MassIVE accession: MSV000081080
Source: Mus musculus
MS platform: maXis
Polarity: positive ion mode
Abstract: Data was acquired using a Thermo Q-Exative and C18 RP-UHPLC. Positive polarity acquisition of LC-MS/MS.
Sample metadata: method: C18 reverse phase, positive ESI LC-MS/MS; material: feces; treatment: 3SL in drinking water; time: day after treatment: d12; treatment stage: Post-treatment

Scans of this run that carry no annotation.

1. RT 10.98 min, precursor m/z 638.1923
#mz	intensity
132.996	14
144.078	12
163.004	20
226.963	18
352.221	12
380.767	11
400.772	12
409.287	12
417.268	12
425.967	12
440.294	12
512.340	11
525.353	13
526.375	13
527.365	14
534.369	12
577.150	13
638.195	100

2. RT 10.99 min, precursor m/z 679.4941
#mz	intensity
117.095	60
186.129	39
351.236	56
380.258	75
389.259	88
409.281	100
409.782	47
437.292	35
438.301	89
447.306	67
467.321	70
467.827	50
496.344	93
496.848	38
505.347	35
525.365	44
554.381	62
677.477	42

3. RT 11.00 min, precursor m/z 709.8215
#mz	intensity
576.396	4
607.418	5
667.474	4
674.718	4
686.823	100
687.157	90
687.386	4
687.489	64
687.823	31
687.901	5
688.017	3
688.164	8
688.494	6
706.840	4
707.483	8
707.738	6
707.810	5
707.995	6

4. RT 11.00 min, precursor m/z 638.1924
#mz	intensity
99.100	10
164.009	11
230.994	14
331.108	10
341.189	19
342.718	10
357.094	10
396.781	11
410.013	10
423.298	10
455.968	13
466.068	11
534.004	12
585.914	11
611.452	12
625.389	14
633.508	13
638.189	100

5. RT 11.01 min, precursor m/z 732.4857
#mz	intensity
117.094	7
175.138	8
366.246	10
389.260	9
438.303	12
447.304	7
453.306	9
482.328	10
489.332	7
496.347	9
540.372	7
621.441	6
679.484	9
686.823	100
687.156	85
687.491	71
687.829	23
688.159	11

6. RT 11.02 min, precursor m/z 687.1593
#mz	intensity
313.208	1
351.236	1
380.256	1
389.263	1
409.281	1
438.301	1
438.803	1
447.306	1
448.308	1
467.320	1
467.826	1
525.368	1
554.391	1
563.395	1
621.442	1
679.484	1
685.475	1
687.159	100

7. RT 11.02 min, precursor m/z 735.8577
#mz	intensity
389.264	1
419.271	2
453.307	2
453.804	1
467.317	1
473.328	1
475.304	1
482.332	2
511.351	1
555.384	1
686.825	5
687.158	7
687.491	7
687.822	3
688.153	3
709.493	2
733.495	2
735.858	100

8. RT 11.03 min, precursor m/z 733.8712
#mz	intensity
186.134	9
380.259	10
395.258	13
409.278	8
424.281	8
438.299	10
453.307	10
453.805	9
460.311	9
482.325	10
496.346	8
511.855	8
540.374	15
679.480	9
686.826	78
687.156	100
687.494	55
687.825	23

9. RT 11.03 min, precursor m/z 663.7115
#mz	intensity
233.821	9
351.736	8
388.245	8
389.258	21
395.254	12
403.252	11
417.283	8
447.293	7
465.308	7
467.819	11
584.398	10
627.929	7
660.459	14
660.716	11
661.210	7
663.712	100

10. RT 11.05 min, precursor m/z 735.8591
#mz	intensity
380.253	2
409.276	1
419.277	1
453.307	2
482.329	1
511.349	1
540.873	1
563.402	1
686.824	3
687.157	4
687.251	1
687.493	4
687.829	2
709.493	1
733.254	1
733.503	1
733.765	1
735.859	100

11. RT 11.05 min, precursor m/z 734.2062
#mz	intensity
342.229	8
366.241	9
389.260	16
395.264	10
409.284	8
424.287	13
447.307	13
453.306	15
482.830	8
505.353	11
540.373	13
679.485	11
686.823	76
687.157	100
687.495	63
687.824	35
688.160	8
709.504	8

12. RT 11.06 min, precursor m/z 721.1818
#mz	intensity
103.078	2
117.091	2
313.209	2
371.747	2
380.754	2
389.260	2
431.803	2
438.302	3
467.324	3
701.493	5
701.834	6
702.168	4
702.491	2
716.316	2
718.749	2
718.990	2
719.250	2
721.181	100

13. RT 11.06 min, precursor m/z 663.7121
#mz	intensity
108.088	8
149.011	8
158.103	7
158.969	14
175.136	9
246.153	8
301.167	11
319.182	9
323.052	8
343.109	7
396.251	8
406.936	8
415.952	13
496.349	11
598.899	8
639.412	8
649.247	8
663.714	100

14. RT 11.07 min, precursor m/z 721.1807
#mz	intensity
117.098	2
233.179	2
313.200	2
389.262	2
409.278	2
438.809	2
447.306	2
489.835	2
490.331	2
505.348	2
554.392	2
665.463	2
685.725	2
701.513	2
701.834	2
702.169	2
718.992	2
721.182	100

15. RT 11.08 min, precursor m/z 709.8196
#mz	intensity
117.095	6
674.730	8
686.823	70
686.935	8
687.053	6
687.156	100
687.493	63
687.830	33
688.158	12
688.491	6
706.168	27
706.509	32
706.838	38
707.171	24
707.506	10
707.746	9
707.979	6
708.239	7

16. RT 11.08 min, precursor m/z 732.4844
#mz	intensity
366.242	13
373.246	13
389.272	18
409.276	14
424.290	13
438.302	20
438.808	15
447.305	12
467.327	12
525.366	15
621.443	13
651.450	14
686.823	90
687.158	100
687.491	59
687.825	50
688.158	12
709.496	16

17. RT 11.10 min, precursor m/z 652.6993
#mz	intensity
178.124	5
316.191	6
347.900	7
403.261	7
439.774	8
468.322	6
483.317	7
497.340	7
503.684	6
504.666	6
509.106	6
555.385	8
593.416	6
594.733	7
596.733	6
616.711	7
649.450	6
652.698	100

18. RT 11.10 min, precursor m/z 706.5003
#mz	intensity
144.080	4
351.236	4
389.259	5
409.277	5
437.301	4
438.298	4
447.302	5
467.323	4
496.340	5
622.442	5
664.196	4
679.475	5
686.819	30
687.150	30
687.492	16
687.827	8
703.163	4
706.502	100

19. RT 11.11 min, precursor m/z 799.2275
#mz	intensity
409.777	3
410.285	3
429.318	3
679.481	3
686.825	4
687.160	3
687.485	4
706.174	4
706.845	4
720.860	4
721.176	4
735.844	3
750.195	3
750.527	6
750.855	5
751.550	4
755.523	3
799.229	100

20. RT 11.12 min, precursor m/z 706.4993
#mz	intensity
115.080	2
117.093	3
175.139	2
313.208	2
380.252	2
447.300	2
458.312	2
467.316	6
496.345	3
525.363	3
621.435	2
674.723	3
679.478	3
686.817	12
687.149	13
687.482	7
687.815	3
706.500	100

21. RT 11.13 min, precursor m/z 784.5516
#mz	intensity
351.232	2
371.252	3
409.271	2
438.301	2
439.788	2
468.308	3
526.850	2
533.354	2
540.363	2
687.152	3
720.832	2
721.169	4
735.518	11
735.854	8
736.184	8
736.516	4
736.857	5
784.551	100

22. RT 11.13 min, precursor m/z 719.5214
#mz	intensity
115.076	40
117.093	55
373.246	41
402.271	100
409.276	60
429.290	48
431.288	67
438.298	56
447.302	40
460.310	77
489.336	50
489.834	57
518.353	44
518.856	43
563.393	51
621.434	42
665.459	63
716.509	62

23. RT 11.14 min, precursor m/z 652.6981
#mz	intensity
87.048	7
99.082	10
104.082	8
148.985	6
173.099	6
280.856	6
410.791	6
433.772	7
439.288	6
453.303	9
460.305	10
463.291	6
474.808	6
562.680	7
584.901	6
593.429	6
648.638	8
652.700	100

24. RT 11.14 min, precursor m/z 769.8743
#mz	intensity
226.962	5
408.775	5
445.292	5
447.302	3
475.809	5
678.470	3
695.464	4
700.969	4
720.845	15
721.180	15
721.508	18
721.656	4
721.837	11
722.511	5
750.860	4
751.187	7
765.862	4
769.874	100

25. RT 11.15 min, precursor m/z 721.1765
#mz	intensity
313.206	1
351.232	1
402.264	1
409.273	1
431.289	1
431.789	1
433.286	1
438.297	2
447.301	1
460.315	1
467.321	2
489.329	1
496.339	1
505.349	1
525.364	1
563.389	1
607.415	1
721.176	100

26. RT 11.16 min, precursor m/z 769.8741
#mz	intensity
117.095	5
175.136	3
226.966	3
446.305	3
447.306	3
453.807	4
505.348	3
533.871	3
621.437	3
706.171	4
720.840	12
721.178	16
721.512	12
721.842	9
722.182	3
722.528	5
767.526	4
769.875	100

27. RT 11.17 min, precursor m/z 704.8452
#mz	intensity
117.095	47
186.126	42
331.216	41
351.234	60
380.255	69
409.273	100
438.795	48
467.318	77
467.818	47
496.343	52
505.349	71
525.360	93
621.430	65
679.476	51
701.498	41
701.836	55
702.503	50
702.749	47

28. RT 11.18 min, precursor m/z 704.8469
#mz	intensity
175.136	32
186.127	36
273.196	39
380.252	45
389.262	60
409.277	78
438.297	60
438.802	30
447.304	45
467.317	100
496.338	40
496.843	29
505.347	32
525.362	32
554.386	37
621.433	30
679.480	45
702.494	51

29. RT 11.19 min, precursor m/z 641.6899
#mz	intensity
163.002	12
174.074	8
203.043	7
357.907	7
380.243	8
388.767	7
405.258	11
410.755	7
533.338	7
604.291	7
606.411	8
621.908	9
629.436	7
634.723	7
638.793	7
638.873	7
639.421	8
641.689	100

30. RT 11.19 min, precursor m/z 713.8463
#mz	intensity
371.245	30
373.743	31
389.260	29
402.269	29
438.802	38
458.306	31
467.807	32
496.342	44
525.357	51
563.394	34
576.898	33
670.463	29
710.991	65
711.234	100
711.485	97
711.738	29
711.979	30
712.162	36

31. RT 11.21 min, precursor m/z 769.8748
#mz	intensity
99.086	2
157.127	2
405.260	2
447.298	2
467.322	2
475.316	2
504.339	2
505.357	2
583.396	2
695.467	2
706.160	3
706.500	3
720.838	9
721.175	7
721.506	9
721.846	3
722.173	2
769.874	100

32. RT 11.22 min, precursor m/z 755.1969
#mz	intensity
331.221	4
380.251	4
389.261	4
395.762	4
460.310	3
603.421	3
621.425	3
706.168	25
706.494	30
706.835	26
707.170	18
707.494	6
707.836	3
711.243	4
712.218	4
735.516	3
735.851	4
755.198	100

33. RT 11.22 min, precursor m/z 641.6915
#mz	intensity
233.081	12
255.058	9
369.027	8
389.256	9
402.277	7
409.289	8
434.941	7
453.299	13
461.299	7
505.323	7
518.259	7
548.379	13
606.022	7
606.423	8
614.444	7
638.024	8
639.413	7
641.689	100

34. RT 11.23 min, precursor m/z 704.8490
#mz	intensity
117.095	37
186.127	39
233.177	37
380.252	83
389.262	53
409.276	74
409.779	39
438.298	100
438.801	42
447.303	71
467.320	62
467.822	37
496.341	73
496.842	46
505.347	62
563.391	39
621.434	58
679.480	33

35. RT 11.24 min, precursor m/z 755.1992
#mz	intensity
117.094	2
380.243	2
395.766	2
447.302	2
453.309	2
496.339	2
511.867	3
569.390	2
593.397	2
706.166	12
706.502	13
706.833	18
707.171	7
707.504	5
707.838	3
735.848	3
737.523	2
755.200	100

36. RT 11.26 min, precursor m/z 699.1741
#mz	intensity
117.092	58
313.204	52
331.217	35
351.234	35
371.246	50
380.256	94
380.755	55
389.261	42
409.278	78
438.301	94
438.798	37
447.305	100
458.317	35
467.322	83
467.821	47
496.339	63
497.347	35
525.366	50

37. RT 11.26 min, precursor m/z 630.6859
#mz	intensity
90.980	20
108.086	13
163.004	12
175.007	12
255.064	13
309.197	12
344.234	18
373.244	12
396.276	12
403.260	12
468.811	14
490.316	13
554.382	13
562.368	14
562.887	12
627.365	12
629.089	13
630.687	100

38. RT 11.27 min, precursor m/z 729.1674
#mz	intensity
351.230	4
409.781	3
662.577	3
677.980	3
706.165	63
706.498	100
706.714	4
706.836	57
707.172	29
707.506	14
707.790	4
707.858	5
708.181	3
725.501	9
725.844	5
725.896	3
726.184	7
726.517	5

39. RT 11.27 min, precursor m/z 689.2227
#mz	intensity
99.082	10
108.086	14
371.250	12
397.246	11
407.924	11
421.931	10
422.282	9
447.305	11
461.356	10
481.312	13
512.853	14
562.387	12
686.480	16
686.817	38
686.966	15
687.150	77
687.488	35
689.221	100

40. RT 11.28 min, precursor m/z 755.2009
#mz	intensity
273.195	1
389.264	1
424.278	2
447.309	1
453.309	2
482.326	2
511.847	2
569.396	3
603.430	1
701.488	1
706.165	6
706.501	10
706.834	9
707.170	5
707.500	2
707.842	2
748.439	1
755.202	100

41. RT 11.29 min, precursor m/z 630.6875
#mz	intensity
160.972	13
297.108	11
312.949	11
325.135	11
350.228	15
409.275	11
411.272	12
425.284	11
431.294	22
432.271	11
461.305	13
468.330	12
491.237	12
496.853	14
504.835	11
525.854	12
595.412	11
630.685	100

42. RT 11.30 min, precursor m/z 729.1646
#mz	intensity
689.480	6
689.955	4
705.990	6
706.164	93
706.325	8
706.500	100
706.614	6
706.673	5
706.834	64
707.167	33
707.503	13
708.172	5
711.248	6
711.490	6
725.520	8
725.844	16
726.184	5
726.849	11

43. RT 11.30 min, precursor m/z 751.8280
#mz	intensity
175.136	10
351.225	9
361.226	10
380.255	11
395.258	13
424.281	9
438.299	15
438.804	14
453.304	20
482.816	14
496.858	11
569.384	10
706.167	82
706.501	100
706.836	72
707.174	27
707.505	21
709.495	10

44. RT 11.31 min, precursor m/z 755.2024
#mz	intensity
99.085	2
380.251	2
409.275	2
419.272	2
424.281	2
438.802	2
467.321	2
482.327	2
482.823	2
496.352	2
540.367	2
569.390	2
706.160	6
706.502	12
706.835	8
707.174	6
707.506	2
755.201	100

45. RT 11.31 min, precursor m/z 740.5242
#mz	intensity
117.097	3
373.253	3
460.308	3
460.840	4
496.838	3
517.356	3
518.357	5
706.173	3
720.842	5
721.182	5
721.510	3
721.841	3
722.231	4
723.508	4
736.752	3
736.994	4
737.027	3
740.526	100

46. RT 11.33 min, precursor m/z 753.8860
#mz	intensity
255.160	22
273.195	11
395.262	16
409.280	17
438.801	14
482.328	14
505.383	12
563.383	13
598.411	13
651.446	12
661.463	11
706.169	100
706.502	100
706.839	76
707.170	45
707.508	26
709.493	15
750.273	13

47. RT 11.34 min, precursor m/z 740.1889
#mz	intensity
375.240	4
402.268	4
409.277	4
460.317	5
467.322	4
489.330	5
583.405	4
665.459	3
700.526	3
720.824	3
721.177	4
721.518	3
723.511	3
736.498	4
736.764	7
737.013	4
737.262	5
740.189	100

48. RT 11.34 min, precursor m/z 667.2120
#mz	intensity
158.969	9
163.001	11
294.944	9
345.213	11
347.221	8
391.239	9
428.515	13
449.283	8
490.823	13
508.334	9
526.354	10
577.393	10
627.201	8
630.424	13
636.480	8
650.444	8
651.276	9
667.209	100

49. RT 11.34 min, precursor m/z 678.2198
#mz	intensity
90.978	7
186.134	8
233.081	7
269.082	9
309.051	7
373.238	10
417.264	12
424.286	9
430.275	7
441.292	8
525.374	7
555.872	8
609.395	7
628.421	7
638.322	8
665.461	7
674.445	8
678.221	100

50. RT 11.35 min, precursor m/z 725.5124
#mz	intensity
118.067	5
331.222	5
381.913	4
429.296	5
447.308	6
490.325	4
553.367	6
642.432	4
670.965	4
689.464	5
706.165	40
706.498	29
706.834	23
707.153	7
721.164	6
721.850	5
722.490	5
725.513	100

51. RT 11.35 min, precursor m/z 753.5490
#mz	intensity
147.104	11
255.163	10
313.202	11
362.220	9
366.240	10
402.272	10
453.801	12
482.329	9
496.339	10
505.347	9
511.354	11
511.844	11
540.878	9
706.168	48
706.499	100
706.835	63
707.169	23
707.503	10

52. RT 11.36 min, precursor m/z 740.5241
#mz	intensity
99.081	2
179.124	2
409.277	2
409.787	1
448.329	1
460.315	3
489.331	2
489.834	2
525.361	2
554.886	2
576.905	1
605.412	2
641.458	2
699.976	2
720.834	2
737.013	2
738.519	2
740.525	100

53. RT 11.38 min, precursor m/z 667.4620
#mz	intensity
87.045	8
151.090	8
215.156	7
228.821	7
407.928	8
417.274	10
441.279	9
448.312	8
461.293	10
498.312	11
507.361	9
525.378	8
541.344	10
541.862	8
562.882	7
657.447	8
663.731	13
667.456	100

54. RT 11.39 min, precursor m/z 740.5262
#mz	intensity
179.122	2
313.207	2
335.217	1
375.240	1
380.254	2
393.261	1
409.275	2
460.816	1
467.325	2
489.334	2
491.336	2
496.849	2
518.860	3
525.363	2
547.377	2
563.393	3
737.509	2
740.527	100

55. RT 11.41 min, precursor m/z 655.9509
#mz	intensity
148.986	14
219.141	10
253.163	10
315.213	12
327.237	11
334.886	12
377.910	10
409.266	11
430.286	13
444.799	11
462.277	12
488.834	10
554.406	10
577.408	10
612.487	12
641.687	13
652.951	14
655.950	100

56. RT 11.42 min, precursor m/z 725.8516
#mz	intensity
99.083	2
157.108	1
215.153	1
409.276	3
429.298	1
438.298	2
467.322	3
496.336	2
496.843	2
505.346	2
563.394	3
582.906	2
583.417	2
621.432	2
706.175	3
706.508	3
706.839	2
725.851	100

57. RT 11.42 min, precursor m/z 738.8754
#mz	intensity
351.235	46
380.758	45
402.268	44
402.773	42
409.273	40
431.292	51
433.288	66
438.800	92
458.318	41
460.311	42
518.360	59
525.368	48
547.378	43
583.910	42
621.436	58
736.753	54
737.019	100
737.264	42

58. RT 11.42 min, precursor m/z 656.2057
#mz	intensity
90.980	9
148.986	8
155.075	9
184.895	8
302.724	8
333.201	9
363.228	10
387.234	14
403.249	9
490.826	12
497.326	11
533.360	11
546.715	12
623.420	10
634.162	12
651.435	11
652.978	9
656.210	100

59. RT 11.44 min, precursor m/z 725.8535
#mz	intensity
175.136	1
331.216	1
380.258	1
389.262	2
400.274	1
409.276	1
409.779	1
438.300	3
447.306	2
467.319	2
496.850	1
505.349	2
525.367	1
554.886	1
621.434	1
679.485	2
706.165	1
725.853	100

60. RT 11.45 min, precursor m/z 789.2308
#mz	intensity
117.117	3
389.259	5
461.563	3
503.824	3
554.891	3
562.390	4
590.376	3
725.520	6
725.858	3
740.187	11
740.525	15
740.863	12
741.201	3
741.531	6
774.228	3
784.956	3
785.972	3
789.228	100
